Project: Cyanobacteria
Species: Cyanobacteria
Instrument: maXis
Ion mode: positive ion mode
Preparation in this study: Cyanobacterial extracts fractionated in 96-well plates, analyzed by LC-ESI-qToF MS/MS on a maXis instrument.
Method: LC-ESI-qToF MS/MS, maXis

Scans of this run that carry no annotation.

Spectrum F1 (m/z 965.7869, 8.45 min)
879.660[1.00]|363.007[0.91]|553.388[0.86]|386.328[0.83]|311.356[0.77]
461.415[0.77]|433.336[0.75]|351.327[0.74]|336.198[0.72]|120.111[0.71]
151.105[0.70]|259.229[0.70]|355.971[0.70]|280.226[0.68]|333.194[0.68]
447.356[0.67]|877.676[0.67]|175.077[0.65]

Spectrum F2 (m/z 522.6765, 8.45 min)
133.928[1.00]|208.035[0.89]|437.414[0.81]|356.272[0.77]|275.148[0.75]
183.145[0.73]|239.176[0.70]|184.932[0.69]|277.285[0.69]|514.445[0.69]
152.103[0.66]|207.246[0.66]|291.162[0.66]|519.427[0.66]|257.144[0.64]
321.278[0.64]|392.360[0.64]|482.466[0.64]

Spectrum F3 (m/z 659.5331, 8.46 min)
629.038[1.00]|628.544[0.63]|392.347[0.53]|657.520[0.45]|359.283[0.41]
242.893[0.37]|367.169[0.36]|109.126[0.35]|209.202[0.34]|311.350[0.34]
656.554[0.32]|657.639[0.32]|329.192[0.32]|253.122[0.31]|481.430[0.29]
583.438[0.29]|655.649[0.28]|203.090[0.27]

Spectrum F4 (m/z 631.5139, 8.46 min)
628.542[1.00]|629.042[0.97]|629.542[0.57]|613.539[0.23]|203.093[0.22]
313.337[0.20]|424.989[0.16]|185.082[0.16]|412.465[0.12]|328.131[0.12]
334.286[0.12]|614.545[0.12]|339.359[0.12]|304.268[0.11]|307.181[0.11]
363.002[0.11]|233.147[0.11]|342.291[0.11]

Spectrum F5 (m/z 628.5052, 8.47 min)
618.186[1.00]|227.047[0.96]|185.118[0.89]|626.705[0.79]|626.554[0.72]
113.071[0.68]|493.095[0.68]|194.063[0.67]|570.577[0.65]|625.533[0.59]
232.120[0.55]|594.573[0.55]|609.644[0.55]|335.355[0.53]|425.083[0.53]
203.142[0.52]|402.301[0.51]|289.044[0.48]

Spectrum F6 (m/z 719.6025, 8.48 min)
407.282[1.00]|636.639[0.80]|717.810[0.65]|527.509[0.64]|556.684[0.64]
463.426[0.62]|422.285[0.60]|543.622[0.59]|619.613[0.59]|675.613[0.59]
287.233[0.58]|288.192[0.58]|704.875[0.58]|717.513[0.58]|291.228[0.56]
365.309[0.56]|468.744[0.56]|560.179[0.56]

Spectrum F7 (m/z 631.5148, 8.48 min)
629.179[1.00]|628.683[0.83]|629.683[0.56]|203.134[0.34]|613.677[0.31]
157.115[0.24]|185.118[0.19]|563.775[0.18]|147.185[0.17]|351.406[0.17]
121.149[0.17]|177.088[0.17]|407.672[0.16]|561.622[0.16]|375.773[0.15]
549.597[0.15]|193.210[0.14]|109.150[0.14]

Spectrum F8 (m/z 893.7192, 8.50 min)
185.233[1.00]|890.006[0.62]|509.498[0.59]|745.538[0.58]|846.855[0.55]
845.852[0.48]|219.148[0.47]|494.766[0.46]|227.047[0.41]|825.916[0.39]
289.041[0.38]|507.348[0.38]|717.028[0.38]|880.001[0.38]|888.613[0.38]
201.142[0.37]|133.145[0.36]|608.584[0.36]

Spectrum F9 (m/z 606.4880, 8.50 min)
604.678[1.00]|603.668[0.78]|604.167[0.62]|596.652[0.44]|300.851[0.41]
596.172[0.38]|134.120[0.34]|577.516[0.34]|177.178[0.32]|317.374[0.32]
441.535[0.32]|366.924[0.31]|349.405[0.30]|349.844[0.30]|417.488[0.30]
443.428[0.30]|344.397[0.28]|441.473[0.28]

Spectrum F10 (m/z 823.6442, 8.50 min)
441.360[1.00]|821.859[0.80]|681.708[0.59]|692.683[0.47]|373.272[0.41]
695.695[0.41]|691.662[0.39]|455.391[0.35]|735.746[0.33]|682.698[0.33]
679.691[0.32]|319.365[0.30]|581.546[0.30]|512.486[0.29]|682.740[0.29]
199.052[0.27]|509.495[0.27]|609.588[0.26]

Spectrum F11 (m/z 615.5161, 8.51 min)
613.664[1.00]|466.540[0.36]|612.689[0.35]|612.630[0.34]|263.242[0.33]
333.339[0.30]|612.829[0.28]|472.493[0.28]|289.308[0.27]|532.390[0.27]
585.112[0.27]|335.330[0.27]|383.305[0.27]|453.451[0.27]|203.133[0.26]
132.136[0.25]|358.347[0.25]|210.100[0.24]

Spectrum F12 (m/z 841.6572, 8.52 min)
609.417[1.00]|839.691[0.79]|711.542[0.28]|739.580[0.27]|680.552[0.25]
497.405[0.24]|806.688[0.24]|805.676[0.24]|693.551[0.23]|679.547[0.22]
693.570[0.21]|227.004[0.20]|243.134[0.20]|677.548[0.18]|498.406[0.18]
549.538[0.17]|610.425[0.17]|706.562[0.17]

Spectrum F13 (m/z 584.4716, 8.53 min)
582.525[1.00]|422.263[0.93]|330.287[0.87]|516.448[0.84]|544.349[0.82]
298.684[0.80]|238.096[0.77]|136.106[0.76]|349.251[0.76]|353.785[0.75]
582.025[0.75]|188.145[0.72]|533.891[0.70]|412.343[0.69]|510.934[0.69]
149.086[0.68]|445.245[0.68]|275.244[0.65]

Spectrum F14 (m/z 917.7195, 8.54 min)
579.380[1.00]|897.684[0.66]|841.702[0.61]|881.673[0.56]|248.182[0.55]
843.406[0.54]|902.727[0.54]|552.425[0.53]|604.785[0.52]|580.376[0.49]
325.275[0.47]|608.390[0.46]|781.709[0.46]|253.056[0.45]|426.379[0.45]
675.440[0.45]|491.398[0.44]|198.003[0.43]

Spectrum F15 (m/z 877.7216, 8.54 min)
873.635[1.00]|425.281[0.83]|226.949[0.78]|631.544[0.64]|873.688[0.62]
292.142[0.61]|613.477[0.57]|784.590[0.56]|404.129[0.54]|873.511[0.53]
325.155[0.52]|354.818[0.52]|309.271[0.51]|583.879[0.51]|235.198[0.49]
481.553[0.49]|179.125[0.48]|353.331[0.48]

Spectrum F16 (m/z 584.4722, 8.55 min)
582.410[1.00]|177.006[0.78]|581.891[0.70]|556.284[0.60]|558.328[0.54]
410.245[0.50]|124.078[0.50]|223.991[0.44]|573.396[0.44]|581.367[0.43]
411.243[0.42]|485.373[0.42]|133.101[0.40]|357.337[0.40]|498.357[0.40]
581.837[0.40]|133.085[0.39]|323.245[0.39]

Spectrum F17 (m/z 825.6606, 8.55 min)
823.516[1.00]|185.153[0.20]|315.110[0.19]|357.152[0.16]|807.526[0.15]
821.498[0.12]|426.287[0.12]|611.336[0.11]|459.304[0.11]|429.167[0.11]
555.272[0.10]|385.181[0.09]|427.234[0.09]|691.376[0.09]|822.495[0.09]
583.301[0.09]|695.388[0.09]|527.281[0.09]

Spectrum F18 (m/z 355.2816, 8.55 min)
325.199[1.00]|316.194[0.52]|353.262[0.37]|194.220[0.34]|225.013[0.32]
226.948[0.32]|326.200[0.32]|272.139[0.31]|231.917[0.30]|325.700[0.30]
335.291[0.30]|314.034[0.27]|160.984[0.25]|247.236[0.25]|203.134[0.24]
283.161[0.24]|316.702[0.24]|340.294[0.23]

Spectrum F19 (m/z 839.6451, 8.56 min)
681.422[1.00]|185.151[0.93]|837.537[0.86]|835.560[0.73]|609.288[0.59]
186.152[0.57]|711.388[0.50]|682.420[0.47]|185.044[0.44]|683.419[0.40]
499.234[0.39]|511.207[0.39]|425.170[0.38]|653.379[0.38]|736.460[0.38]
473.194[0.36]|836.565[0.34]|226.953[0.32]

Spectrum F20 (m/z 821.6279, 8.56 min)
777.463[1.00]|692.367[0.99]|693.373[0.94]|611.338[0.93]|471.210[0.87]
691.362[0.86]|733.419[0.86]|185.153[0.85]|679.401[0.82]|583.293[0.78]
373.119[0.77]|527.295[0.76]|805.518[0.76]|412.242[0.74]|485.246[0.70]
48.022[0.68]|483.183[0.68]|385.186[0.66]

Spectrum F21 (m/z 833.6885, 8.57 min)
681.414[1.00]|799.912[0.96]|185.149[0.94]|288.923[0.85]|243.209[0.84]
564.122[0.84]|205.187[0.83]|472.175[0.77]|388.689[0.75]|801.556[0.75]
310.283[0.74]|695.372[0.74]|822.388[0.74]|831.509[0.74]|757.408[0.72]
375.202[0.71]|403.753[0.71]|791.537[0.71]

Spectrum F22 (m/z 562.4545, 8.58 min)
559.373[1.00]|560.391[0.99]|560.898[0.94]|521.730[0.59]|356.907[0.53]
551.387[0.53]|516.335[0.50]|562.453[0.47]|458.499[0.46]|177.108[0.45]
467.530[0.45]|526.222[0.44]|559.888[0.44]|560.837[0.44]|194.040[0.43]
380.141[0.43]|407.340[0.43]|426.337[0.43]

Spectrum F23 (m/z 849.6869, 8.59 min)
847.522[1.00]|659.281[0.90]|763.453[0.87]|805.511[0.74]|637.308[0.72]
720.398[0.72]|845.591[0.72]|213.086[0.70]|313.170[0.67]|382.184[0.65]
697.862[0.64]|660.285[0.63]|832.481[0.59]|118.945[0.58]|450.281[0.57]
695.865[0.57]|373.113[0.55]|425.281[0.54]

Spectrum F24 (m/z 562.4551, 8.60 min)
288.918[1.00]|559.417[0.83]|362.914[0.80]|560.389[0.70]|559.892[0.67]
560.321[0.67]|243.118[0.58]|177.054[0.57]|420.742[0.54]|542.316[0.51]
226.950[0.50]|552.378[0.50]|151.033[0.49]|178.059[0.48]|205.076[0.46]
121.871[0.45]|471.414[0.45]|260.082[0.44]

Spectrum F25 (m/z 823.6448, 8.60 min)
693.385[1.00]|721.410[0.98]|821.495[0.62]|185.153[0.60]|301.088[0.43]
722.405[0.41]|695.389[0.34]|373.110[0.32]|454.205[0.32]|537.298[0.31]
358.143[0.29]|583.309[0.28]|511.281[0.28]|739.203[0.27]|485.180[0.27]
538.297[0.27]|611.335[0.27]|637.290[0.26]

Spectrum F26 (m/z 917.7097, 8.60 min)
579.260[1.00]|503.237[0.62]|565.239[0.61]|849.559[0.52]|660.288[0.44]
639.278[0.41]|671.468[0.41]|277.172[0.37]|623.254[0.37]|580.256[0.34]
192.110[0.33]|606.232[0.33]|262.109[0.32]|388.238[0.31]|552.264[0.31]
281.269[0.30]|790.394[0.30]|913.073[0.30]

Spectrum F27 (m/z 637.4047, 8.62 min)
581.242[1.00]|337.022[0.79]|393.084[0.34]|525.178[0.31]|582.246[0.19]
469.117[0.17]|394.087[0.14]|239.047[0.13]|526.183[0.09]|147.116[0.09]
240.051[0.08]|295.107[0.07]|394.126[0.07]|633.452[0.07]|338.026[0.07]
151.013[0.06]|479.328[0.06]|148.119[0.05]

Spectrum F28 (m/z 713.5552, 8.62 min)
637.324[1.00]|539.317[0.64]|540.315[0.43]|537.409[0.38]|581.237[0.36]
639.327[0.32]|711.435[0.32]|280.069[0.31]|365.208[0.31]|341.177[0.30]
363.287[0.30]|474.383[0.30]|676.345[0.30]|621.427[0.29]|259.147[0.28]
225.115[0.28]|489.353[0.28]|268.081[0.27]

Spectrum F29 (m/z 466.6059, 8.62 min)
411.253[1.00]|222.024[0.79]|436.288[0.78]|306.156[0.76]|379.245[0.75]
464.321[0.75]|372.297[0.68]|347.193[0.66]|231.017[0.60]|442.148[0.59]
445.242[0.59]|463.301[0.59]|364.129[0.57]|411.309[0.57]|422.229[0.57]
215.125[0.56]|320.261[0.56]|249.142[0.54]

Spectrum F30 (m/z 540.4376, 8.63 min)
534.324[1.00]|529.346[0.87]|221.138[0.66]|252.024[0.66]|388.222[0.64]
538.353[0.60]|538.439[0.60]|149.127[0.59]|359.330[0.59]|323.080[0.58]
325.158[0.57]|266.123[0.56]|498.601[0.56]|529.865[0.56]|296.111[0.55]
536.820[0.55]|99.120[0.53]|340.220[0.52]

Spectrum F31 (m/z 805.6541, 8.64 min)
803.491[1.00]|801.574[0.68]|634.297[0.53]|801.469[0.40]|185.154[0.39]
802.491[0.39]|288.926[0.38]|539.320[0.38]|510.271[0.33]|802.569[0.33]
770.167[0.31]|262.183[0.29]|131.088[0.27]|189.126[0.27]|420.073[0.27]
199.166[0.26]|530.343[0.26]|495.062[0.26]

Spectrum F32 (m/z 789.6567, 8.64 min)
575.423[1.00]|184.081[0.96]|180.147[0.84]|247.051[0.82]|403.741[0.81]
465.110[0.81]|133.101[0.78]|387.364[0.75]|523.281[0.75]|289.214[0.74]
539.895[0.74]|574.602[0.74]|150.098[0.72]|516.353[0.72]|604.636[0.71]
663.243[0.69]|275.198[0.68]|313.273[0.68]

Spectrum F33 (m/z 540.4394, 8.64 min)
537.868[1.00]|538.383[1.00]|538.831[0.84]|144.074[0.66]|353.211[0.65]
226.946[0.62]|210.115[0.61]|538.341[0.61]|504.037[0.58]|229.122[0.57]
360.879[0.57]|385.650[0.57]|168.071[0.56]|398.178[0.56]|529.360[0.56]
303.027[0.55]|515.255[0.54]|290.159[0.52]

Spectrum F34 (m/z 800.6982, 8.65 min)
185.152[1.00]|186.157[0.17]|184.073[0.11]|369.251[0.10]|647.407[0.10]
311.258[0.09]|765.315[0.08]|464.342[0.08]|619.452[0.07]|726.233[0.07]
235.155[0.07]|657.760[0.07]|127.113[0.07]|519.260[0.07]|495.305[0.07]
661.363[0.07]|149.129[0.06]|307.184[0.06]

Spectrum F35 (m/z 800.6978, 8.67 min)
185.151[1.00]|186.154[0.14]|621.486[0.08]|627.444[0.08]|797.497[0.07]
630.883[0.06]|181.016[0.06]|792.006[0.06]|351.262[0.06]|489.260[0.06]
779.895[0.05]|761.531[0.05]|193.129[0.05]|640.637[0.05]|660.468[0.05]
193.110[0.05]|647.399[0.05]|660.110[0.05]

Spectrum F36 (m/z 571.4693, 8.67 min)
540.844[1.00]|395.357[0.93]|413.379[0.86]|159.111[0.74]|569.867[0.64]
354.143[0.60]|481.889[0.59]|540.350[0.57]|242.257[0.54]|303.103[0.52]
510.217[0.52]|157.959[0.51]|465.788[0.50]|494.566[0.50]|381.204[0.50]
417.662[0.49]|109.101[0.48]|291.194[0.48]

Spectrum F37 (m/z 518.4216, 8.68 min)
499.255[1.00]|355.203[0.85]|229.142[0.63]|516.327[0.51]|516.387[0.48]
515.346[0.45]|199.149[0.39]|114.110[0.37]|138.057[0.36]|265.162[0.34]
501.242[0.32]|507.416[0.32]|254.063[0.31]|403.768[0.31]|406.247[0.31]
221.153[0.30]|379.198[0.30]|441.296[0.30]

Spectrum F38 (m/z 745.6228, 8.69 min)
725.380[1.00]|743.517[0.89]|467.538[0.81]|590.364[0.79]|463.356[0.72]
706.330[0.69]|474.864[0.65]|649.432[0.65]|413.266[0.62]|548.138[0.62]
309.276[0.61]|743.365[0.60]|275.059[0.59]|537.198[0.59]|605.752[0.59]
200.947[0.58]|412.202[0.58]|624.954[0.58]

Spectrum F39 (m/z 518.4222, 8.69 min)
515.391[1.00]|499.256[0.52]|355.205[0.42]|271.114[0.38]|232.128[0.37]
395.227[0.35]|311.261[0.33]|508.856[0.33]|212.059[0.32]|276.156[0.32]
516.307[0.32]|199.121[0.30]|385.186[0.30]|213.133[0.29]|217.096[0.29]
351.198[0.29]|201.105[0.28]|299.136[0.28]

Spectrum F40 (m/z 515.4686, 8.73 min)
507.344[1.00]|229.057[0.85]|155.106[0.82]|177.112[0.73]|507.855[0.70]
322.242[0.69]|361.105[0.68]|358.328[0.66]|107.081[0.65]|276.047[0.65]
328.053[0.65]|361.204[0.65]|360.183[0.63]|164.031[0.62]|344.252[0.62]
382.212[0.62]|242.992[0.59]|378.888[0.59]

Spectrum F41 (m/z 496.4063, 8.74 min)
494.565[1.00]|494.304[0.14]|494.274[0.09]|493.337[0.08]|485.333[0.07]
226.951[0.06]|323.195[0.06]|351.183[0.06]|362.718[0.06]|466.304[0.06]
373.212[0.06]|486.803[0.06]|158.971[0.05]|297.273[0.05]|484.908[0.05]
494.791[0.05]|169.057[0.05]|145.811[0.05]

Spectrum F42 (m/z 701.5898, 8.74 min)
226.948[1.00]|362.930[0.94]|697.404[0.91]|699.420[0.84]|131.091[0.83]
273.105[0.83]|419.226[0.81]|638.519[0.80]|323.059[0.77]|685.439[0.77]
320.652[0.75]|267.110[0.74]|478.131[0.72]|270.743[0.70]|282.177[0.70]
369.090[0.70]|498.892[0.70]|639.440[0.68]

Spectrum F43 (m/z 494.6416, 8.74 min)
210.112[1.00]|242.279[0.80]|451.315[0.77]|270.312[0.68]|476.344[0.68]
266.038[0.65]|337.159[0.59]|215.119[0.58]|141.168[0.56]|191.176[0.54]
155.066[0.51]|167.063[0.50]|244.222[0.49]|158.968[0.48]|166.944[0.47]
210.012[0.47]|491.799[0.47]|251.080[0.46]

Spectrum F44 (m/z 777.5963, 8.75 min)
775.497[1.00]|741.516[0.98]|226.949[0.95]|389.749[0.94]|549.415[0.91]
392.248[0.89]|165.124[0.87]|347.067[0.87]|471.410[0.86]|237.152[0.84]
214.046[0.81]|259.205[0.81]|229.152[0.80]|485.092[0.80]|163.150[0.77]
411.200[0.77]|545.183[0.77]|576.846[0.77]

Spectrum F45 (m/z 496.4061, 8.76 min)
494.565[1.00]|493.313[0.08]|226.950[0.07]|201.117[0.06]|300.238[0.06]
322.240[0.06]|493.756[0.06]|477.380[0.06]|493.859[0.05]|295.331[0.05]
428.224[0.05]|171.104[0.05]|487.343[0.05]|379.202[0.05]|408.264[0.05]
480.505[0.05]|494.849[0.05]|296.190[0.05]

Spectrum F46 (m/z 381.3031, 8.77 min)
342.231[1.00]|151.146[0.74]|362.305[0.71]|250.837[0.68]|174.950[0.65]
159.124[0.61]|283.885[0.61]|282.211[0.58]|295.197[0.58]|323.230[0.58]
379.322[0.57]|251.014[0.56]|214.250[0.54]|239.081[0.54]|363.362[0.53]
192.060[0.50]|194.162[0.50]|223.071[0.50]

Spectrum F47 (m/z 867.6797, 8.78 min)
597.313[1.00]|501.230[0.99]|621.472[0.98]|865.532[0.91]|737.411[0.76]
425.181[0.68]|485.236[0.68]|708.426[0.68]|485.188[0.67]|243.083[0.65]
585.287[0.62]|464.826[0.60]|494.561[0.59]|719.391[0.59]|393.182[0.58]
572.291[0.58]|779.458[0.56]|805.512[0.56]

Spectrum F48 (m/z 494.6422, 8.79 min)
492.328[1.00]|226.950[0.84]|243.134[0.67]|414.284[0.67]|479.363[0.66]
485.276[0.63]|356.949[0.61]|357.149[0.59]|362.922[0.59]|484.754[0.59]
381.794[0.57]|437.227[0.57]|456.327[0.57]|492.266[0.57]|369.755[0.56]
290.915[0.55]|419.139[0.55]|481.098[0.55]

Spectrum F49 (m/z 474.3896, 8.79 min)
472.367[1.00]|471.362[0.44]|471.254[0.23]|351.200[0.22]|351.698[0.22]
463.321[0.18]|288.919[0.18]|419.232[0.17]|471.284[0.17]|305.143[0.17]
215.054[0.16]|149.095[0.16]|421.182[0.15]|468.773[0.15]|211.057[0.15]
402.290[0.15]|263.273[0.15]|145.024[0.14]

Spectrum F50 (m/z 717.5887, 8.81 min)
560.349[1.00]|714.532[0.79]|241.090[0.77]|715.514[0.76]|713.518[0.75]
336.147[0.63]|559.343[0.59]|261.117[0.58]|309.070[0.56]|612.110[0.55]
187.111[0.54]|687.093[0.54]|265.107[0.52]|313.082[0.52]|596.786[0.52]
97.066[0.51]|185.154[0.51]|565.317[0.51]

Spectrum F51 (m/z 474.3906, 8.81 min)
471.357[1.00]|351.936[0.34]|472.338[0.33]|188.104[0.29]|164.066[0.27]
472.305[0.27]|377.266[0.26]|463.319[0.25]|433.295[0.24]|464.332[0.24]
437.219[0.24]|470.398[0.23]|330.186[0.23]|385.200[0.23]|426.249[0.23]
433.258[0.22]|471.800[0.22]|155.884[0.22]

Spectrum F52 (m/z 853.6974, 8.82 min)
751.456[1.00]|851.550[0.80]|850.546[0.57]|752.460[0.56]|849.525[0.53]
585.277[0.25]|753.461[0.25]|583.312[0.25]|721.443[0.24]|739.416[0.24]
555.286[0.22]|835.547[0.22]|559.306[0.21]|315.099[0.20]|467.236[0.20]
805.523[0.19]|163.112[0.18]|538.310[0.18]

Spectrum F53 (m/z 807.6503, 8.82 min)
805.511[1.00]|295.190[0.32]|537.298[0.26]|803.495[0.23]|331.250[0.21]
511.287[0.20]|512.288[0.20]|313.204[0.19]|509.267[0.16]|496.304[0.16]
804.447[0.15]|229.140[0.14]|253.004[0.14]|538.304[0.14]|804.495[0.14]
806.118[0.14]|786.537[0.13]|522.624[0.13]

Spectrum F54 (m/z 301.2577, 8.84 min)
258.251[1.00]|257.246[0.59]|240.234[0.22]|182.147[0.17]|154.133[0.14]
259.257[0.14]|299.114[0.14]|142.165[0.13]|166.166[0.13]|275.261[0.13]
282.030[0.13]|299.087[0.12]|193.001[0.12]|285.223[0.12]|184.018[0.11]
222.225[0.11]|256.233[0.11]|276.254[0.11]

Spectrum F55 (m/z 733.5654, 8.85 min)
565.516[1.00]|379.318[0.88]|382.358[0.81]|275.184[0.73]|307.072[0.73]
250.056[0.70]|345.115[0.67]|465.268[0.67]|149.131[0.66]|159.111[0.66]
302.064[0.66]|353.184[0.66]|223.077[0.64]|465.336[0.64]|201.088[0.63]
373.222[0.63]|418.324[0.63]|706.656[0.63]

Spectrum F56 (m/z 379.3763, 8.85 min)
301.208[1.00]|295.198[0.92]|313.204[0.55]|377.255[0.34]|314.209[0.25]
320.067[0.24]|242.923[0.20]|167.134[0.19]|300.189[0.19]|324.741[0.19]
331.207[0.19]|321.322[0.19]|332.216[0.19]|335.330[0.19]|354.225[0.19]
301.805[0.18]|244.078[0.18]|302.212[0.18]

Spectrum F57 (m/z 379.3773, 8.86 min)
313.203[1.00]|301.210[0.85]|295.189[0.80]|331.211[0.54]|377.244[0.48]
302.211[0.41]|337.261[0.33]|361.316[0.31]|303.307[0.30]|254.059[0.30]
358.315[0.30]|231.026[0.29]|169.064[0.26]|308.871[0.26]|106.951[0.25]
260.163[0.25]|295.272[0.24]|185.151[0.24]

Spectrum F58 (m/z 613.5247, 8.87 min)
611.354[1.00]|611.413[0.80]|228.206[0.77]|487.764[0.77]|107.077[0.74]
335.046[0.74]|227.204[0.72]|244.051[0.71]|251.136[0.70]|323.119[0.70]
146.020[0.67]|215.147[0.65]|604.948[0.64]|221.140[0.62]|337.213[0.62]
242.034[0.61]|310.103[0.61]|399.278[0.61]

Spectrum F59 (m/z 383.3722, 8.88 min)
313.209[1.00]|331.214[0.75]|381.252[0.74]|380.321[0.73]|295.194[0.64]
291.043[0.55]|381.315[0.52]|341.121[0.50]|341.200[0.50]|360.756[0.50]
211.094[0.48]|309.216[0.48]|177.125[0.46]|325.688[0.46]|379.235[0.45]
139.146[0.44]|369.119[0.44]|336.672[0.43]

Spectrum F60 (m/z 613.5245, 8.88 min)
610.367[1.00]|137.058[0.79]|333.183[0.66]|577.814[0.63]|145.105[0.62]
249.238[0.62]|416.141[0.61]|212.151[0.59]|335.260[0.59]|340.340[0.59]
319.284[0.58]|494.232[0.58]|610.466[0.58]|312.244[0.57]|363.191[0.55]
415.256[0.54]|567.480[0.54]|519.989[0.53]

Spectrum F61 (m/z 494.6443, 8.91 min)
226.939[1.00]|198.077[0.83]|202.099[0.83]|211.068[0.83]|333.188[0.83]
135.050[0.82]|166.050[0.78]|185.129[0.78]|363.179[0.78]|370.217[0.78]
419.202[0.77]|269.302[0.75]|474.337[0.75]|163.111[0.73]|213.123[0.73]
343.213[0.73]|491.307[0.73]|188.103[0.72]

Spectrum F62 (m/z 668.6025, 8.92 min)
185.152[1.00]|186.155[0.14]|515.317[0.08]|357.200[0.06]|507.369[0.05]
282.069[0.05]|599.428[0.05]|651.467[0.05]|220.936[0.05]|649.403[0.05]
263.124[0.04]|172.123[0.04]|180.063[0.04]|221.143[0.04]|294.349[0.04]

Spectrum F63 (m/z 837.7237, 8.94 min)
835.545[1.00]|834.543[0.56]|226.950[0.56]|834.612[0.50]|222.073[0.41]
833.531[0.41]|595.298[0.38]|337.278[0.33]|538.305[0.33]|287.131[0.32]
581.245[0.32]|539.328[0.30]|835.960[0.28]|231.098[0.26]|428.202[0.26]
700.431[0.26]|184.031[0.26]|497.301[0.25]

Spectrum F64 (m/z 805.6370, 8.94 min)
803.496[1.00]|739.346[0.36]|802.569[0.34]|553.862[0.31]|406.117[0.28]
551.252[0.27]|131.097[0.26]|493.279[0.26]|347.006[0.26]|235.203[0.25]
498.304[0.25]|563.693[0.25]|194.999[0.25]|803.012[0.25]|98.060[0.24]
212.270[0.24]|497.307[0.24]|668.688[0.24]

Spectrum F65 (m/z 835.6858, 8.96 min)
833.536[1.00]|539.319[0.60]|537.300[0.39]|226.949[0.38]|832.654[0.38]
457.176[0.30]|832.535[0.29]|540.322[0.28]|617.896[0.25]|301.090[0.24]
398.108[0.24]|112.149[0.23]|413.173[0.23]|353.258[0.22]|504.427[0.22]
536.286[0.22]|639.405[0.22]|424.885[0.21]

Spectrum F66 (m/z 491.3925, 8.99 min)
288.914[1.00]|484.256[0.83]|136.055[0.72]|145.095[0.65]|168.061[0.65]
365.655[0.65]|193.081[0.63]|379.199[0.62]|405.223[0.61]|179.063[0.60]
433.700[0.59]|351.233[0.57]|249.074[0.56]|303.236[0.56]|291.263[0.55]
409.315[0.55]|285.155[0.54]|435.716[0.54]

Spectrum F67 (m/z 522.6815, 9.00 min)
270.314[1.00]|169.187[0.57]|457.180[0.54]|326.158[0.49]|272.328[0.44]
183.217[0.42]|385.175[0.42]|326.676[0.41]|347.046[0.40]|146.046[0.39]
168.071[0.39]|431.258[0.39]|313.265[0.38]|105.070[0.37]|271.315[0.36]
320.052[0.35]|208.057[0.33]|386.336[0.33]

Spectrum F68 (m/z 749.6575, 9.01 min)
746.507[1.00]|419.165[0.94]|681.502[0.91]|286.194[0.88]|263.133[0.81]
416.265[0.81]|313.284[0.78]|622.773[0.78]|535.318[0.76]|683.425[0.76]
217.197[0.75]|279.065[0.75]|367.255[0.75]|130.087[0.73]|233.180[0.73]
424.142[0.72]|682.506[0.72]|740.346[0.72]

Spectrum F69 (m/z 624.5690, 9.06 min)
185.152[1.00]|590.752[0.44]|229.078[0.42]|344.216[0.42]|323.064[0.40]
347.217[0.40]|412.251[0.40]|281.117[0.39]|424.888[0.38]|433.252[0.37]
253.104[0.36]|275.070[0.36]|361.054[0.36]|518.395[0.36]|560.786[0.36]
561.314[0.35]|151.113[0.35]|236.073[0.35]

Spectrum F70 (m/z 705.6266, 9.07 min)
362.922[1.00]|226.953[0.44]|214.184[0.37]|628.382[0.36]|309.187[0.33]
403.238[0.33]|493.704[0.33]|525.383[0.33]|188.813[0.32]|313.270[0.31]
466.537[0.31]|535.415[0.31]|382.099[0.30]|159.035[0.29]|456.380[0.29]
461.271[0.29]|642.241[0.29]|267.079[0.29]

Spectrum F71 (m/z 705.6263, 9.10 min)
703.458[1.00]|313.305[0.72]|158.963[0.65]|277.117[0.60]|538.776[0.57]
279.234[0.54]|434.362[0.54]|635.369[0.54]|120.989[0.52]|360.146[0.51]
227.193[0.47]|634.462[0.47]|557.336[0.46]|685.739[0.46]|655.485[0.45]
395.091[0.44]|557.270[0.44]|684.093[0.44]

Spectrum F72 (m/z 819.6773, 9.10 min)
313.277[1.00]|497.229[0.95]|815.601[0.83]|226.951[0.71]|775.464[0.69]
567.274[0.67]|297.099[0.66]|396.073[0.66]|470.210[0.66]|693.383[0.66]
184.079[0.64]|191.995[0.63]|371.166[0.63]|429.191[0.63]|817.055[0.63]
523.290[0.62]|203.056[0.61]|311.132[0.61]

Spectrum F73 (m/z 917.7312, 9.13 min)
639.278[1.00]|579.256[0.98]|565.242[0.63]|566.243[0.56]|503.239[0.51]
226.946[0.44]|640.277[0.42]|552.270[0.41]|551.262[0.38]|580.262[0.36]
229.114[0.31]|231.097[0.29]|622.257[0.29]|126.975[0.29]|517.271[0.28]
886.070[0.28]|548.981[0.27]|557.260[0.27]

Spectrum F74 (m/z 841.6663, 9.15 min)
681.419[1.00]|497.305[0.75]|682.419[0.69]|753.431[0.57]|679.440[0.55]
807.519[0.50]|226.949[0.48]|696.439[0.46]|695.434[0.42]|569.324[0.34]
707.439[0.26]|357.199[0.25]|655.399[0.24]|439.181[0.23]|667.390[0.22]
429.251[0.21]|669.427[0.21]|561.379[0.20]
